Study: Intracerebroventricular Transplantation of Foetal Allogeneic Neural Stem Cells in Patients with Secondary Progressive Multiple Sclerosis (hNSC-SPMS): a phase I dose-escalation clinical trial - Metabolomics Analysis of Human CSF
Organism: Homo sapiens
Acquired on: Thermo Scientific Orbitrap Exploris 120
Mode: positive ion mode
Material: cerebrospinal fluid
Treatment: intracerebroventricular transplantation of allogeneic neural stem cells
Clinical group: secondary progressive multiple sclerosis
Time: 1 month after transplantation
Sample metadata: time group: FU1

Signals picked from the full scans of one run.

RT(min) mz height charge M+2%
1.15 253.2162 1.1e5 - -
1.15 83.0375 7.7e4 - -
1.16 233.9834 6.2e4 - -
1.16 90.0084 8.0e4 - -
1.16 110.5219 5.4e4 - -
1.18 110.5217 5.4e4 - -
1.18 116.9621 4.3e4 - -
1.19 446.1196 1.9e5 - -
1.19 554.1762 1.7e5 - -
1.19 90.0085 8.0e4 - -
1.19 259.1540 5.0e4 - -
1.21 629.1956 6.4e4 - -
1.21 110.5218 6.1e4 - -
1.22 555.1763 7.2e4 - -
1.22 87.0041 1.6e5 - -
1.22 112.5197 5.1e4 - -
1.23 155.0028 6.3e4 - -
1.23 102.5529 3.9e4 - -
1.24 99.0139 1.6e5 - -
1.24 108.5177 1.0e5 - -
1.24 100.0114 6.3e5 - -
1.25 110.5218 5.5e4 - -
1.25 341.3051 1.1e5 - -
1.26 99.0139 1.4e5 - -
1.26 90.0084 9.1e4 - -
1.28 467.8014 7.0e4 - -
1.28 112.5197 4.3e4 - -
1.28 373.1045 4.8e4 - -
1.28 235.2057 4.3e4 - -
1.28 225.0429 3.9e4 - -
1.29 466.1272 5.5e4 - -
1.29 556.1727 4.7e4 - -
1.29 110.5219 5.7e4 - -
1.30 112.5279 5.9e4 - -
1.31 99.0138 1.3e5 - -
1.31 225.0604 7.8e4 - -
1.32 297.0825 3.5e5 - -
1.33 328.1028 3.9e4 - -
1.33 81.5206 3.4e5 - -
1.34 143.0396 8.2e4 - -
1.34 90.0084 6.9e4 - -
1.34 91.0276 5.6e4 - -
1.34 77.9987 1.1e5 - -
1.34 101.0599 4.8e4 - -
1.35 99.5313 1.1e5 - -
1.36 120.0237 5.8e4 - -
1.36 148.0185 5.0e4 - -
1.36 120.0890 4.9e4 - -
1.36 367.1500 1.5e5 1 -
1.37 135.0805 4.1e4 - -
1.38 110.5217 4.3e4 - -
1.38 84.0809 9.7e4 - -
1.39 158.0029 3.6e5 - -
1.39 262.0921 1.3e5 - -
1.39 300.2614 4.0e4 - -
1.39 70.0125 1.8e5 - -
1.41 99.0139 1.7e5 - -
1.41 78.9990 5.7e4 - -
1.41 101.0963 1.3e5 - -
1.41 176.0134 8.4e4 - -
1.41 90.0085 7.3e4 - -
1.42 415.0369 4.1e4 - -
1.42 299.0618 9.3e4 - -
1.42 110.5218 5.9e4 - -
1.42 184.4854 3.9e4 - -
1.43 167.0128 3.9e4 - -
1.44 255.2319 1.8e5 - -
1.44 90.0085 8.0e4 - -
1.44 125.9864 6.9e4 - -
1.44 110.5218 5.2e4 - -
1.46 464.1305 2.9e5 - -
1.46 279.2319 4.5e4 - -
1.46 79.0179 2.4e5 - -
1.46 241.2162 3.8e4 - -
1.47 167.0896 3.9e5 - -
1.47 120.0809 4.6e5 1 -
1.47 99.0138 1.5e5 - -
1.47 112.5197 4.3e4 - -
1.48 480.1573 7.5e4 - -
1.48 87.0806 1.9e5 - -
1.48 265.2526 4.1e4 - -
1.50 101.0118 5.9e4 - -
1.50 173.0808 4.5e4 - -
1.50 110.5219 5.2e4 - -
1.51 143.9590 4.6e4 - -
1.51 130.0080 7.2e4 - -
1.51 101.0793 5.6e4 - -
1.52 153.9485 5.0e4 - -
1.52 100.0141 1.3e5 - -
1.52 161.9696 4.9e4 - -
1.53 112.5197 4.2e4 - -
1.54 90.5071 4.1e5 - -
1.54 130.9665 4.1e5 - -
1.54 141.9586 3.6e5 - -
1.54 236.9387 7.4e4 - -
1.54 184.9855 2.4e5 - -
1.54 91.5048 1.7e5 - -
1.54 186.9809 1.0e5 - -
1.54 110.5218 5.9e4 - -
1.54 113.0599 4.0e4 - -
1.55 170.0964 1.3e5 - -
1.55 119.5280 8.7e4 - -
1.55 113.5281 5.2e4 - -
1.56 99.0138 1.6e5 - -
1.56 109.5155 4.5e4 - -
1.57 149.9530 1.3e5 - -
1.57 344.2149 5.6e4 - -
1.58 101.5089 1.2e5 - -
1.58 117.0548 9.5e4 - -
1.58 182.9617 4.0e4 - -
1.58 169.0971 4.0e4 - -
1.58 148.9770 4.1e5 - -
1.58 272.2301 5.7e4 - -
1.58 441.1887 4.4e4 - -
1.59 122.0578 9.6e4 - -
1.59 151.9497 6.9e4 - -
1.59 110.5219 5.5e4 - -
1.60 129.0547 5.9e4 - -
1.60 341.2687 8.0e4 - -
1.61 156.0422 5.2e4 - -
1.63 166.0857 4.2e4 - -
1.65 90.0085 7.0e4 - -
1.65 154.9668 6.0e4 - -
1.66 128.9044 5.0e4 - -
1.69 101.0599 4.1e4 - -
1.70 112.5196 4.2e4 - -
1.70 103.0392 1.7e5 - -
1.71 115.0391 8.8e4 - -
1.71 167.9634 5.4e4 - -
1.71 174.9766 5.1e4 - -
1.72 156.9660 2.7e5 - -
1.72 114.9717 2.5e5 - -
1.72 204.9668 2.1e5 - -
1.72 99.0139 1.4e5 - -
1.72 194.1176 1.2e5 - -
1.72 293.8550 6.2e4 - -
1.72 254.3779 5.9e4 - -
1.72 117.9347 4.9e4 - -
1.72 200.9723 1.9e5 - -
1.72 124.0394 7.6e4 - -
1.72 163.9402 4.8e4 - -
1.72 205.9620 4.4e4 - -
1.73 223.9884 1.9e5 - -
1.74 247.1665 1.2e5 - -
1.74 252.0727 4.0e5 - -
1.74 299.2581 1.7e5 - -
1.74 406.0970 8.9e4 - -
1.74 173.0784 6.2e4 - -
1.74 144.1020 4.2e4 - -
1.75 220.1180 9.1e4 - -
1.75 110.5218 6.7e4 - -
1.75 255.3755 2.1e5 - -
1.75 252.8860 8.8e4 - -
1.75 246.3700 6.7e4 - -
1.75 261.8913 6.1e4 - -
1.75 182.0811 4.7e4 - -
1.76 219.1068 5.9e5 - -
1.76 166.0863 8.6e4 - -
1.76 232.0274 6.7e4 - -
1.76 264.3808 5.5e4 - -
1.76 187.9567 4.7e4 - -
1.76 217.1046 2.2e5 - -
1.76 232.1543 1.9e5 - -
1.76 173.1284 1.7e5 - -
1.76 232.9801 6.9e4 - -
1.76 195.1227 6.5e4 - -
1.76 177.9671 5.4e4 - -
1.76 297.9996 4.1e4 - -
1.76 175.9767 4.0e4 - -
1.77 229.1547 6.4e4 - -
1.77 174.1125 5.0e4 - -
1.77 247.1288 2.6e5 - -
1.77 157.0836 2.4e5 - -
1.77 314.0918 1.7e5 - -
1.77 259.0138 1.0e5 - -
1.78 136.1122 1.2e5 - -
1.78 146.1176 6.3e4 - -
1.78 258.2176 5.4e4 - -
1.78 880.6028 2.5e5 - -
1.78 261.1309 2.5e5 - -
1.78 239.1489 1.4e5 - -
1.78 880.9380 7.7e4 - -
1.78 172.1332 5.9e4 - -
1.78 244.9982 3.9e4 - -
1.79 261.1445 2.5e5 - -
1.79 880.4356 2.4e5 3 -
1.79 159.0917 2.0e5 - -
1.79 146.0600 1.2e5 - -
1.79 83.0605 7.9e4 - -
1.79 174.0292 6.8e4 - -
1.79 213.1233 6.7e4 - -
1.79 171.1128 5.8e4 - -
1.79 155.0703 5.3e4 - -
1.79 194.9751 5.2e4 - -
1.79 365.1935 5.2e4 - -
1.79 167.9985 4.1e4 - -
1.79 257.1471 3.9e4 - -
1.79 113.9639 4.6e5 - -
1.79 140.0683 4.3e5 - -
1.79 182.9851 3.6e5 - -
